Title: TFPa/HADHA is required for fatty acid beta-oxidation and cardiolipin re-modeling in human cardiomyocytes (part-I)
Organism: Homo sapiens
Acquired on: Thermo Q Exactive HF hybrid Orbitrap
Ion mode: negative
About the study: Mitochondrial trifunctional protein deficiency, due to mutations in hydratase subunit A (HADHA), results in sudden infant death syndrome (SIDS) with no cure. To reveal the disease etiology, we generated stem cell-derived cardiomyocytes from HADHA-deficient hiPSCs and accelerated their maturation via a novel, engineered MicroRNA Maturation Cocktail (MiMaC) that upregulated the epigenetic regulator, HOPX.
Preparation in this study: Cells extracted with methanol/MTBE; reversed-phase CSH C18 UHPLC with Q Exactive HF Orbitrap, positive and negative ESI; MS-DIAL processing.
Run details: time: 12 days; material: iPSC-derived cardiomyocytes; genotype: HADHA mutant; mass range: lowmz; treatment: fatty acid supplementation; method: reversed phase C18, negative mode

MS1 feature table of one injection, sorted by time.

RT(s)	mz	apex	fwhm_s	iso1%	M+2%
247	212.090	4.1e5	88	-	-
247	139.006	3.2e5	7	-	-
247	941.539	2.7e5	3	46	-
248	873.568	2.4e5	4	-	-
248	344.135	7.8e5	34	-	-
248	848.554	4.1e5	6	38	-
248	719.488	3.6e5	4	39	29
248	287.994	3.0e5	40	-	-
248	735.523	2.6e5	3	-	-
248	211.229	2.0e5	3	-	-
248	212.927	2.0e5	4	-	-
248	685.529	1.5e5	2	-	-
249	745.552	1.4e6	3	44	10
249	795.520	6.1e5	3	43	-
249	827.555	2.1e5	3	63	-
249	122.035	2.0e5	8	-	-
249	481.331	1.4e5	9	-	-
249	722.499	4.4e5	3	48	-
249	331.268	2.1e5	10	16	-
250	736.515	1.4e6	3	48	-
250	230.049	2.9e5	55	-	-
251	745.504	1.5e6	4	51	-
251	212.016	7.3e5	6	7	-
251	212.129	6.8e5	4	-	-
251	501.380	6.4e5	3	34	-
251	135.894	3.7e5	3	-	-
251	836.546	3.2e5	4	63	-
251	133.013	2.6e5	10	-	-
251	122.968	2.3e5	4	-	-
251	465.326	2.1e5	12	-	-
251	157.051	1.9e5	71	-	-
251	923.477	1.8e5	3	73	-
251	171.067	1.7e5	9	-	-
251	132.899	1.6e5	3	-	-
251	672.417	1.4e5	3	-	-
251	174.040	1.4e5	4	-	-
251	136.891	1.2e6	3	-	-
251	115.920	1.0e6	7	-	-
251	394.263	6.1e5	4	19	-
251	139.006	4.9e5	5	-	-
